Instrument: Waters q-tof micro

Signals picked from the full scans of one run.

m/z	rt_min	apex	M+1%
878.576	4.05	3.6e3	47
818.595	4.05	2.9e3	-
821.515	4.05	2.5e3	-
714.516	4.06	8.5e3	-
861.548	4.06	6.5e3	72
930.607	4.06	5.5e3	60
749.529	4.06	3.4e3	34
890.631	4.06	2.3e3	60
1181.753	4.06	1.5e3	68
767.556	4.06	1.1e4	-
922.556	4.06	4.9e3	66
726.508	4.06	3.1e3	35
782.492	4.06	1.7e3	-
822.589	4.06	3.3e3	42
814.585	4.06	2.9e3	37
847.595	4.06	2.4e3	-
339.292	4.06	2.1e3	-
742.524	4.06	2.1e3	-
161.133	4.06	1.7e3	-
848.552	4.06	1.5e3	-
686.557	4.07	1.0e4	40
668.545	4.07	1.0e4	50
846.602	4.07	3.7e3	66
506.490	4.07	3.1e3	-
339.287	4.07	1.6e3	-
928.575	4.07	1.5e3	-
736.586	4.07	1.1e4	44
786.585	4.07	2.8e3	-
805.616	4.07	2.6e3	-
371.361	4.07	1.5e3	-
556.531	4.07	8.7e3	36
794.505	4.07	5.0e3	54
773.569	4.07	5.0e3	-
709.543	4.07	3.3e3	-
676.494	4.07	2.2e3	-
772.513	4.07	2.0e3	-
692.550	4.08	3.2e3	-
842.564	4.08	2.4e3	52
524.504	4.08	2.2e3	-
676.501	4.08	2.0e3	-
788.560	4.08	1.8e3	-
840.571	4.08	1.4e3	-
802.571	4.08	1.4e3	-
773.577	4.08	3.8e3	-
774.532	4.08	2.1e3	57
826.572	4.08	1.8e3	-
800.549	4.08	1.8e3	-
845.534	4.08	1.6e3	-
846.535	4.09	7.9e3	49
793.544	4.09	3.7e3	-
712.526	4.09	2.7e3	42
615.531	4.09	2.1e3	-
715.562	4.09	1.4e3	-
754.529	4.09	5.4e3	-
750.594	4.09	2.4e3	39
819.581	4.09	1.4e3	-
702.537	4.09	8.4e3	-
818.602	4.09	4.7e3	46
338.342	4.09	3.4e3	21
882.605	4.09	1.9e3	-
726.543	4.09	1.4e3	-
708.263	4.10	5.7e3	40
738.541	4.10	5.2e3	43
762.600	4.10	4.7e3	46
702.496	4.10	2.9e3	-
417.158	4.10	2.0e3	-
607.387	4.10	1.8e3	-
779.543	4.10	7.1e3	-
672.494	4.10	1.5e3	-
605.316	4.10	6.0e3	41
812.539	4.10	3.2e3	-
880.589	4.11	8.6e3	-
820.523	4.11	6.0e3	49
898.556	4.11	3.1e3	70
878.568	4.11	1.5e3	-
787.531	4.11	1.4e3	-
866.635	4.11	1.4e3	-
848.540	4.11	1.7e3	-
191.180	4.11	2.1e3	24
805.554	4.12	9.5e3	-
409.382	4.12	3.1e3	42
881.592	4.12	5.9e3	41
818.571	4.12	2.5e3	-
822.524	4.12	2.0e3	-
871.538	4.12	1.7e3	-
847.548	4.12	3.6e3	-
679.556	4.12	1.8e3	-
762.523	4.12	1.6e3	-
760.524	4.13	3.4e3	-
544.456	4.13	1.9e3	-
860.532	4.13	1.9e3	-
616.536	4.13	1.6e3	-
586.439	4.14	6.9e3	32
579.527	4.14	4.2e3	-
714.507	4.14	3.6e3	-
750.548	4.14	2.9e3	58
678.545	4.14	2.8e3	-
886.547	4.14	1.5e3	-
814.572	4.14	5.4e3	40
551.503	4.14	4.3e3	-
774.539	4.14	3.5e3	38
770.499	4.14	2.8e3	-
778.598	4.14	1.9e3	-
677.531	4.14	1.4e3	-
615.537	4.14	3.4e3	-
857.581	4.14	3.2e3	-
873.542	4.14	1.8e3	-
886.557	4.14	1.6e3	-
787.498	4.14	1.4e3	-
796.503	4.14	1.4e3	-
812.525	4.15	7.4e3	-
859.526	4.15	2.7e3	-
787.525	4.15	2.4e3	-
865.575	4.15	2.2e3	37
796.516	4.15	1.8e3	-
838.553	4.15	9.5e3	27
752.554	4.15	9.0e3	49
786.506	4.15	5.5e3	-
745.489	4.15	2.2e3	41
623.504	4.17	5.9e3	44
605.542	4.17	5.8e3	15
649.518	4.17	5.6e3	37
793.546	4.17	5.5e3	-
930.608	4.17	9.4e3	61
925.517	4.17	2.5e3	51
603.294	4.17	1.6e3	-
341.307	4.18	6.5e3	21
816.553	4.18	6.2e3	52
361.277	4.18	1.6e3	-
707.034	4.18	5.8e3	-
707.176	4.18	4.6e3	-
583.324	4.18	3.8e3	41
865.565	4.18	2.3e3	-
645.545	4.18	1.9e3	-
707.320	4.18	1.4e3	-
864.570	4.18	8.7e3	33
269.227	4.18	1.7e3	-
933.615	4.18	1.4e3	-
641.549	4.19	2.1e3	-
642.559	4.19	1.6e3	-
707.466	4.19	1.6e3	90
520.510	4.19	1.5e3	-
844.618	4.19	3.8e3	48
538.520	4.19	2.2e3	-
725.557	4.19	9.2e3	38
774.545	4.19	2.5e3	56
714.516	4.19	2.4e3	-
750.531	4.20	1.6e3	-
767.541	4.20	4.4e3	-
732.470	4.20	2.8e3	-
650.517	4.20	1.4e3	-
798.591	4.20	2.4e3	-
805.555	4.21	6.8e3	-
885.617	4.21	2.6e3	39
691.545	4.21	1.6e3	34
510.488	4.21	9.1e3	43
782.854	4.21	8.4e3	-
793.538	4.21	1.4e3	-
581.493	4.21	1.4e3	-
714.507	4.21	3.1e3	-
783.023	4.21	2.5e3	-
718.565	4.21	1.4e3	-
847.607	4.22	1.7e3	-
733.618	4.22	5.1e3	-
733.284	4.22	1.5e3	-
733.844	4.23	4.8e3	18
734.352	4.23	1.1e4	-
837.609	4.23	7.9e3	-
733.351	4.23	3.4e3	-
857.587	4.23	2.0e3	-
731.588	4.23	1.5e3	-
808.848	4.24	1.4e3	-
733.475	4.24	1.9e3	-
767.551	4.24	5.0e3	-
820.610	4.24	1.6e3	-
729.591	4.25	4.3e3	71
752.523	4.25	2.7e3	38
718.562	4.25	1.9e3	-
709.538	4.25	1.7e3	-
763.588	4.25	2.1e3	-
1171.836	4.25	1.7e3	-
759.083	4.25	5.8e3	-
759.380	4.25	2.0e3	78
846.541	4.25	1.5e3	71
758.632	4.26	5.6e3	-
743.579	4.26	4.0e3	-
759.229	4.26	3.9e3	-
813.556	4.26	2.1e3	-
500.483	4.26	4.9e3	-
796.522	4.26	7.2e3	-
558.487	4.26	5.7e3	37
822.593	4.26	2.3e3	-
768.575	4.27	6.1e3	-
339.290	4.27	3.1e3	20
848.529	4.27	1.7e3	-
313.274	4.27	1.6e3	-
758.231	4.27	1.6e3	-
758.430	4.27	1.5e3	-
551.504	4.27	7.3e3	42
776.558	4.27	2.1e3	40
798.528	4.27	2.0e3	46
501.483	4.27	1.9e3	-
771.517	4.28	1.0e4	47
836.542	4.28	8.9e3	-
907.607	4.28	1.7e3	-
880.591	4.28	4.4e3	-
881.610	4.28	1.7e3	-
812.553	4.28	3.6e3	-
702.541	4.28	2.3e3	-
832.570	4.28	2.1e3	-
848.541	4.28	2.0e3	-
885.540	4.28	1.4e3	77
859.607	4.28	1.4e3	-
732.616	4.29	5.5e3	-
732.467	4.29	3.5e3	-
770.510	4.29	9.2e3	-
797.525	4.29	4.1e3	-
856.584	4.29	2.9e3	-
823.531	4.29	2.0e3	48
752.534	4.29	2.3e3	-
865.571	4.29	1.8e3	-
849.553	4.29	1.7e3	-
1120.311	4.29	1.4e3	118
730.575	4.30	7.9e3	50
714.543	4.30	6.4e3	43
718.549	4.30	2.8e3	33
653.552	4.30	2.0e3	-
745.551	4.30	1.6e3	-
1159.333	4.30	1.6e3	100
776.552	4.30	1.4e3	-
1133.317	4.30	2.3e3	134
759.489	4.30	1.5e3	-
884.619	4.30	6.6e3	59
1146.327	4.30	2.9e3	83
718.540	4.30	2.9e3	32
1147.829	4.30	1.6e3	-
757.576	4.30	1.6e3	-
724.526	4.31	3.3e3	-
1134.317	4.31	2.5e3	22
639.570	4.31	2.2e3	-
804.562	4.31	2.0e3	-
823.622	4.31	1.6e3	-
640.586	4.31	3.0e3	-
812.542	4.31	3.0e3	42
899.604	4.31	1.9e3	-
708.538	4.31	1.8e3	-
873.581	4.31	1.5e3	-
720.544	4.31	2.6e3	-
733.845	4.31	2.1e3	86
778.549	4.31	2.1e3	-
568.487	4.31	1.7e3	-
840.567	4.31	1.6e3	-
733.059	4.32	5.5e3	-
733.203	4.32	4.0e3	23
791.577	4.32	3.3e3	-
763.578	4.32	2.2e3	-
732.410	4.32	1.7e3	-
732.927	4.32	1.7e3	-
613.556	4.32	1.6e3	60
765.036	4.32	1.4e3	-
794.604	4.32	1.4e3	-
757.539	4.32	1.4e3	-
710.513	4.32	1.0e4	38
598.488	4.32	3.5e3	-
759.083	4.34	7.5e3	-
615.538	4.34	4.9e3	35
760.393	4.34	1.9e3	-
664.493	4.34	5.7e3	-
759.230	4.34	5.1e3	20
759.874	4.34	1.9e3	-
1160.332	4.34	1.9e3	-
875.567	4.34	1.6e3	-
759.825	4.34	1.4e3	-
736.571	4.34	9.2e3	31
745.559	4.34	2.2e3	-
777.546	4.34	1.8e3	-
758.201	4.34	1.4e3	-
837.607	4.35	2.7e3	-
842.565	4.35	2.5e3	-
841.580	4.35	1.3e3	-
763.556	4.35	3.4e3	-
756.549	4.35	3.0e3	-
759.493	4.35	2.0e3	-
651.535	4.35	4.9e3	47
837.621	4.35	2.4e3	-
778.546	4.36	3.9e3	-
737.588	4.36	3.0e3	-
764.526	4.36	1.9e3	-
779.540	4.36	1.8e3	-
784.869	4.36	1.1e4	-
785.037	4.36	3.2e3	-
846.605	4.36	1.9e3	-
712.498	4.36	1.7e3	-
641.543	4.36	1.6e3	-
737.579	4.37	2.8e3	-
769.550	4.37	1.2e4	-
743.572	4.37	9.7e3	-
550.490	4.37	3.6e3	-
814.563	4.38	1.0e4	53
693.516	4.38	2.0e3	-
816.612	4.38	1.7e3	-
815.536	4.38	1.6e3	-
840.577	4.38	4.5e3	44
549.488	4.38	9.9e3	-
724.559	4.38	3.0e3	-
502.496	4.38	2.1e3	-
712.490	4.39	2.8e3	37
863.609	4.39	2.0e3	-
804.492	4.39	1.7e3	-
756.582	4.39	3.0e3	-
790.572	4.39	2.2e3	-
830.566	4.39	7.4e3	51
930.609	4.39	2.6e3	-
628.543	4.39	1.8e3	-
872.610	4.39	1.6e3	61
914.588	4.39	1.6e3	-
730.576	4.40	1.0e4	46
653.550	4.40	7.0e3	45
762.596	4.40	5.6e3	-
338.341	4.40	1.4e3	-
738.520	4.40	1.0e4	-
769.593	4.40	7.1e3	-
757.583	4.40	1.4e3	-
839.564	4.40	6.9e3	-
719.563	4.40	3.6e3	-
655.568	4.40	2.9e3	-
857.587	4.40	1.8e3	-
813.547	4.40	1.5e3	-
540.539	4.40	1.4e3	-
737.531	4.41	2.0e3	-
763.599	4.41	1.7e3	-
729.588	4.41	1.7e3	-
864.643	4.41	4.1e3	42
756.588	4.41	3.1e3	-
558.487	4.41	2.7e3	-
812.530	4.41	2.2e3	-
536.504	4.42	9.8e3	35
911.564	4.42	3.7e3	61
512.504	4.42	9.3e3	36
386.280	4.42	2.1e3	-
798.585	4.42	4.4e3	-
752.534	4.42	2.8e3	22
745.568	4.42	2.1e3	-
633.527	4.43	3.1e3	54
739.517	4.43	1.6e3	-
364.263	4.43	1.2e4	23
508.283	4.43	1.0e4	33
385.275	4.43	6.8e3	-
786.484	4.43	3.8e3	-
390.278	4.43	2.5e3	-
736.554	4.43	1.8e3	-
727.574	4.43	5.2e3	49
796.522	4.44	7.9e3	53
856.583	4.44	3.4e3	-
744.560	4.44	6.0e3	-
797.524	4.44	3.6e3	39
787.486	4.44	1.9e3	-
812.532	4.44	1.7e3	-
837.607	4.44	4.2e3	-
488.482	4.44	2.1e3	-
842.572	4.45	3.9e3	59
805.580	4.45	3.9e3	-
804.558	4.45	1.1e4	43
770.585	4.45	6.4e3	-
790.558	4.45	4.0e3	-
815.595	4.45	2.1e3	-
752.546	4.45	1.8e3	-
784.841	4.45	2.7e3	-
784.868	4.46	9.5e3	-
814.577	4.46	9.2e3	-
641.551	4.46	4.6e3	-
785.037	4.46	2.6e3	-
888.636	4.46	2.4e3	-
915.596	4.46	2.2e3	53
617.551	4.46	2.1e3	53
800.528	4.46	1.6e3	38
857.569	4.46	1.5e3	-
724.531	4.46	5.7e3	51
822.534	4.46	5.3e3	54
591.535	4.46	4.6e3	-
693.557	4.46	3.1e3	-
784.739	4.46	3.0e3	-
901.590	4.46	2.1e3	-
824.545	4.46	1.7e3	-
848.551	4.47	4.2e3	-
672.496	4.47	3.0e3	30
901.581	4.47	2.0e3	-
900.587	4.47	1.9e3	-
604.538	4.47	1.7e3	-
874.562	4.48	2.6e3	55
899.608	4.48	1.6e3	-
712.485	4.48	1.4e3	-
556.532	4.48	2.4e3	-
758.499	4.48	2.2e3	-
706.539	4.48	1.3e3	-
739.519	4.48	3.2e3	-
873.586	4.48	2.3e3	-
840.563	4.48	1.9e3	-
550.491	4.48	1.8e3	-
604.533	4.48	1.7e3	-
